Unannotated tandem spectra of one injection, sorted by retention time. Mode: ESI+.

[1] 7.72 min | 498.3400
# Abundant (> 50 %)
184.073
# Less abundant (15–50 %)
104.107,185.077,186.078,498.345
# Low abundance (≤ 15 %)
105.110,480.335

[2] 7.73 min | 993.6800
# Abundant (> 50 %)
184.073,104.107,497.343
# Less abundant (15–50 %)
496.340,498.346,185.077
# Low abundance (≤ 15 %)
105.110,479.333,478.330,186.078,480.335

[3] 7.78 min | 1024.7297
# Abundant (> 50 %)
184.073,104.107,496.340,529.399
# Low abundance (≤ 15 %)
511.389,478.329

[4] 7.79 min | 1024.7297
# Abundant (> 50 %)
529.387,496.310
# Less abundant (15–50 %)
599.392,632.516,478.299
# Low abundance (≤ 15 %)
511.369,543.412,510.322

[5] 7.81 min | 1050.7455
# Abundant (> 50 %)
184.073,104.107,522.355,529.399
# Low abundance (≤ 15 %)
511.389,504.344

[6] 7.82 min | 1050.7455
# Abundant (> 50 %)
529.446,522.425
# Less abundant (15–50 %)
625.532,632.564,511.454,504.381
# Low abundance (≤ 15 %)
543.457,536.436

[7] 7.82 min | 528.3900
# Abundant (> 50 %)
510.382
# Less abundant (15–50 %)
511.404,184.042

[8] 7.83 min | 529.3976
# Abundant (> 50 %)
184.073
# Less abundant (15–50 %)
104.107,185.077
# Low abundance (≤ 15 %)
512.392,105.110

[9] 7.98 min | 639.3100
# Abundant (> 50 %)
583.249
# Less abundant (15–50 %)
527.186,582.247,639.312
# Low abundance (≤ 15 %)
526.183,394.089,395.092,393.086

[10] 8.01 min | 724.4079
# Abundant (> 50 %)
581.242
# Less abundant (15–50 %)
637.307,525.183
# Low abundance (≤ 15 %)
413.035,469.089,393.080,118.913,684.949,283.014,307.230,654.673,540.732,606.424,150.005

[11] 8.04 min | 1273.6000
# Abundant (> 50 %)
581.242
# Less abundant (15–50 %)
525.180,637.305
# Low abundance (≤ 15 %)
393.087,337.020,469.102,1220.756

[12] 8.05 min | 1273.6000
# Abundant (> 50 %)
637.326
# Less abundant (15–50 %)
581.265,525.191

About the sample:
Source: Homo sapiens
MS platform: LTQ Velos ETD
Sample: material: blood plasma; method: LC-MS/MS lipidomics positive mode; clinical group: undiagnosed disease network participant (proband or relative)
Dataset: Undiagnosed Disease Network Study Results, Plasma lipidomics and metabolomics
